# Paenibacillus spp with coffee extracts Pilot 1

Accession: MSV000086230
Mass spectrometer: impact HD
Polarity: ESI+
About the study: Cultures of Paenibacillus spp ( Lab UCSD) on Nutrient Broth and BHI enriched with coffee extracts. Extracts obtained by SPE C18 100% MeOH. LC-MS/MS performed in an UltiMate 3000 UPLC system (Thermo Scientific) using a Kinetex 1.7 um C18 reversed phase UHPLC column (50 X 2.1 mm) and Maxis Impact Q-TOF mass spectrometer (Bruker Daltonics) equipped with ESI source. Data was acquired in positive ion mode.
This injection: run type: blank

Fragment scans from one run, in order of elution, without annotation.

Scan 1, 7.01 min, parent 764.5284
# minor [≤ 10 %]
745.178 744.844 745.516 685.438 761.767 745.851 761.520 750.756 762.012 762.509 762.256 761.271 438.280 746.185 700.484 750.499 761.017 751.007 467.307 724.499 496.324 409.259 686.438 728.988 717.979 751.267 728.494
# dominant [> 40 %]
764.527

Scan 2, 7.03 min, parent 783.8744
# minor [≤ 10 %]
739.998 765.262 780.203 739.502 765.771 740.252 763.860 765.010 750.503 739.006 763.523 780.278 780.533 738.756 738.511 750.998 750.756 751.251 780.023 744.849 781.542
# intermediate [10–40 %]
764.861 765.193 765.524 739.747
# dominant [> 40 %]
783.875 764.191 764.527

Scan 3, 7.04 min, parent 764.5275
# minor [≤ 10 %]
745.179 744.846 745.510 762.014 761.760 761.513 685.438 762.261 761.015 762.502 745.843 751.005 686.439 762.750 751.250 438.275 750.755 724.255 447.286 761.261 728.997 467.301 525.347 724.497 749.759 505.326 117.059
# dominant [> 40 %]
764.527

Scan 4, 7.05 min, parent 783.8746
# minor [≤ 10 %]
739.745 739.998 739.502 765.256 780.207 738.505 739.009 738.759 765.758 765.012 780.532 751.003 740.501 750.748 780.281 781.542 763.524 647.175 740.252 763.856 781.339 780.032
# intermediate [10–40 %]
764.862 765.199 765.524
# dominant [> 40 %]
783.875 764.526 764.193

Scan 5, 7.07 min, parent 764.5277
# minor [≤ 10 %]
744.844 745.180 685.435 745.513 762.017 761.761 762.259 745.845 761.514 724.249 761.268 762.514 409.261 186.099 724.499 761.018 762.905 724.999 750.763 438.281 728.992 679.461 750.498 686.436 728.738 467.806 380.233
# dominant [> 40 %]
764.527

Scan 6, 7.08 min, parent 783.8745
# minor [≤ 10 %]
739.999 739.747 740.246 738.758 739.007 647.163 739.500 765.012 763.849 780.205 779.872 780.273 780.519 765.766 765.258 750.758 763.520 781.337 765.866 648.172 740.496 764.288
# intermediate [10–40 %]
764.862 765.197 765.527
# dominant [> 40 %]
783.875 764.525 764.192

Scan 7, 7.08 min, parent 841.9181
# minor [≤ 10 %]
802.039 838.059 764.859 783.206 798.295 779.194 779.542 778.871 802.287 801.530 823.808 822.570 798.038 839.064 824.051 823.554 765.196
# intermediate [10–40 %]
783.876 784.208 783.539 764.526 838.561 838.311 764.193 838.817 784.539 801.786
# dominant [> 40 %]
841.917

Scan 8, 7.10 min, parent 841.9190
# minor [≤ 10 %]
764.865 802.040 784.546 838.816 839.058 801.530 765.196 779.536 798.538 838.061 802.291 823.802 839.320 822.569 778.871 776.276 784.875 783.205 776.522
# intermediate [10–40 %]
783.874 783.541 784.208 764.526 838.563 838.318 764.188 801.790
# dominant [> 40 %]
841.916

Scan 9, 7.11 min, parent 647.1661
# minor [≤ 10 %]
184.865 357.057 237.063 238.061 239.062 300.048 266.873 356.058 299.046 355.061 286.991 285.995 361.016 587.543 186.974 358.054 643.601 366.806 431.080 359.027 104.956 151.012 519.264 360.021 73.003 167.028 225.043
# dominant [> 40 %]
647.166

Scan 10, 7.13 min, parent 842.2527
# minor [≤ 10 %]
781.191 802.039 801.537 776.273 838.309 802.293 782.185 839.067 778.870 798.039 824.050 779.202 798.545 782.863 784.876 827.560
# intermediate [10–40 %]
783.876 783.539 784.209 764.193 764.526 838.569 784.545 764.860 838.819 783.195 801.788
# dominant [> 40 %]
842.253

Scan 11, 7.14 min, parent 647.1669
# minor [≤ 10 %]
186.968 301.044 357.057 587.546 299.045 300.048 237.059 355.057 266.873 609.286 645.501 286.989 73.006 588.551 346.778 361.012 356.057 268.987 284.999 284.798 185.861 644.351 172.956 223.043 520.271 519.258
# intermediate [10–40 %]
184.865
# dominant [> 40 %]
647.165

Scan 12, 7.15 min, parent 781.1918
# minor [≤ 10 %]
779.535 778.869 764.193 764.864 355.058 357.057 356.061 299.048 739.747 765.196 765.269 740.000 361.019 765.519 738.759 739.503 359.019 738.507 765.766 225.026 223.043 300.047 281.034 358.057 740.254
# intermediate [10–40 %]
779.202 764.527
# dominant [> 40 %]
781.191

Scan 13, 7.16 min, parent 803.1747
# minor [≤ 10 %]
783.540 361.044 801.537 783.878 745.178 470.095 136.969 615.138 745.513 784.209 779.201 210.997 616.138 617.138 545.113 433.067 779.533 765.264
# intermediate [10–40 %]
543.117 468.097 469.094 360.046 285.022 544.116
# dominant [> 40 %]
541.118 467.096 359.046 542.118

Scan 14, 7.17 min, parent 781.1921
# minor [≤ 10 %]
779.204 779.538 764.529 764.195 778.871 355.059 764.863 357.057 356.059 299.048 300.046 765.198 223.043 765.519 361.015 765.266 301.046 778.536 284.994 739.750 740.005 359.018 360.020 373.088 738.757 739.501 740.249
# dominant [> 40 %]
781.192

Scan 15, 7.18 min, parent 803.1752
# minor [≤ 10 %]
361.044 615.142 783.874 801.542 783.540 470.095 136.970 210.997 545.114 616.142 745.184 433.071 286.023 784.208 617.135 779.206 744.848 765.516
# intermediate [10–40 %]
543.118 468.099 469.096 285.023 360.048 544.117
# dominant [> 40 %]
541.119 467.097 359.047 542.120

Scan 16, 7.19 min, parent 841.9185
# minor [≤ 10 %]
801.539 801.795 784.881 779.201 765.194 838.075 839.062 823.802 778.869 802.290 782.873 785.193 779.539
# intermediate [10–40 %]
781.192 783.542 782.192 783.197 764.529 764.196 838.563 784.546 838.317 838.822 764.861 802.038
# dominant [> 40 %]
841.918 784.207 783.877

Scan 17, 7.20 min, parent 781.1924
# minor [≤ 10 %]
779.203 764.526 357.059 779.535 778.871 355.058 764.194 356.061 299.047 300.048 359.017 764.863 301.046 360.019 284.994 361.015 223.043 358.059 225.027 371.090 431.081 281.036 373.091 765.195 372.092 738.758 739.751
# dominant [> 40 %]
781.192

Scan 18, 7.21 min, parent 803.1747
# minor [≤ 10 %]
361.046 615.141 136.970 470.095 210.997 616.139 783.540 783.873 545.116 286.023 433.070 617.135 287.020 801.537 784.209 803.176 362.044 471.094
# intermediate [10–40 %]
543.117 468.099 469.096 360.047 285.023 544.117
# dominant [> 40 %]
541.118 467.097 359.046 542.119

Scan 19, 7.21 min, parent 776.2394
# minor [≤ 10 %]
430.083 361.016 773.861 149.016 167.029 301.045 297.067 285.996 224.044 431.079 266.983 445.114 373.082
# intermediate [10–40 %]
359.018 356.060 223.043 284.994 371.091 357.057 429.082 225.023 281.036 360.018 300.049 341.007 372.091
# dominant [> 40 %]
355.059 299.047

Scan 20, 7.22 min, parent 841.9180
# minor [≤ 10 %]
838.316 802.038 801.788 782.869 838.062 779.207 784.873 839.069 798.545 801.540 802.296 778.870 786.189 765.526
# intermediate [10–40 %]
783.541 784.546 764.527 764.194 838.572 764.866 785.191 838.813
# dominant [> 40 %]
841.917 781.191 782.193 783.194 783.875 784.203

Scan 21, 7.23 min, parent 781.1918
# minor [≤ 10 %]
355.060 357.057 299.047 356.060 764.193 779.204 764.527 779.537 778.872 359.019 301.046 223.044 284.994 361.017 360.017 300.048 371.091 764.864 358.058 431.081 285.996 225.029 281.034 373.089 224.043 341.005 286.993
# dominant [> 40 %]
781.192

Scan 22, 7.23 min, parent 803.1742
# minor [≤ 10 %]
361.045 615.140 136.970 470.097 210.998 616.140 286.023 617.138 545.114 433.069 783.538 783.875 287.019 362.046 803.178 471.094 784.209 434.070
# intermediate [10–40 %]
543.117 468.097 469.096 285.023 360.047 544.118
# dominant [> 40 %]
541.119 467.097 359.046 542.119

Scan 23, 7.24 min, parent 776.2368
# minor [≤ 10 %]
361.016 167.030 372.091 301.046 430.081 774.196 297.069 285.994 266.983 773.859 149.016 445.114 224.044 431.079
# intermediate [10–40 %]
359.018 356.060 223.043 284.994 371.091 357.058 429.082 225.022 281.035 341.007 360.018 300.047
# dominant [> 40 %]
355.059 299.047

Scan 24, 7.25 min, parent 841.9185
# minor [≤ 10 %]
801.789 764.861 838.816 838.316 785.191 802.043 801.538 782.872 784.876 779.528 802.290 765.192 839.062 778.864 779.209 838.067 786.186
# intermediate [10–40 %]
783.875 784.205 783.540 783.194 784.546 764.525 838.567 764.191
# dominant [> 40 %]
841.917 781.193 782.192

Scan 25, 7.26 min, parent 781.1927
# minor [≤ 10 %]
355.059 357.057 764.528 779.538 779.203 764.194 356.060 778.868 299.048 284.996 223.043 359.019 300.048 764.861 301.046 360.020 361.015 373.088 225.025 358.058 286.993 431.082 281.034 371.093 738.761 149.015 285.993
# dominant [> 40 %]
781.192

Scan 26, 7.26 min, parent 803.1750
# minor [≤ 10 %]
615.138 136.969 470.096 210.997 616.140 617.137 783.877 286.024 545.116 783.542 433.069 801.539 362.044 803.171 784.208 471.092 287.021
# intermediate [10–40 %]
543.118 468.098 469.096 285.023 360.047 544.116 361.044
# dominant [> 40 %]
541.118 467.097 359.046 542.120

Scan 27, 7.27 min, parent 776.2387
# minor [≤ 10 %]
774.195 361.016 224.045 266.984 297.067 372.091 301.045 149.015 445.113 285.995
# intermediate [10–40 %]
359.019 223.042 284.995 357.059 429.082 371.092 225.023 281.035 360.018 773.858 300.049 341.005 773.524 167.029 430.083
# dominant [> 40 %]
355.059 299.048 356.060

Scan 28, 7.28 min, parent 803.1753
# minor [≤ 10 %]
784.209 361.045 615.141 210.997 136.969 470.095 616.140 765.521 617.137 784.542 765.265 764.193 764.524 745.176 764.861
# intermediate [10–40 %]
543.117 468.097 469.096 285.023 783.875 783.542 360.047 801.540 544.119
# dominant [> 40 %]
541.119 467.097 542.119 359.047

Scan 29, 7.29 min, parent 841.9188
# minor [≤ 10 %]
784.880 838.814 783.200 764.862 782.868 802.290 802.038 801.535 838.064 839.064 779.207 765.196 781.190 779.537 802.533 785.211 798.043 839.554
# intermediate [10–40 %]
783.542 784.212 784.542 838.563 764.531 838.312 801.790 764.195
# dominant [> 40 %]
841.919 783.873

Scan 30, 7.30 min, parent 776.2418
# minor [≤ 10 %]
765.011 186.972 772.513 754.263
# intermediate [10–40 %]
299.050 223.041 359.015 284.997 356.061 738.763 728.999 739.746 728.740 739.013 739.505 360.019 739.256 728.493 740.003 729.242 738.508 743.750 357.056
# dominant [> 40 %]
773.860 773.525 774.193 774.527 355.059
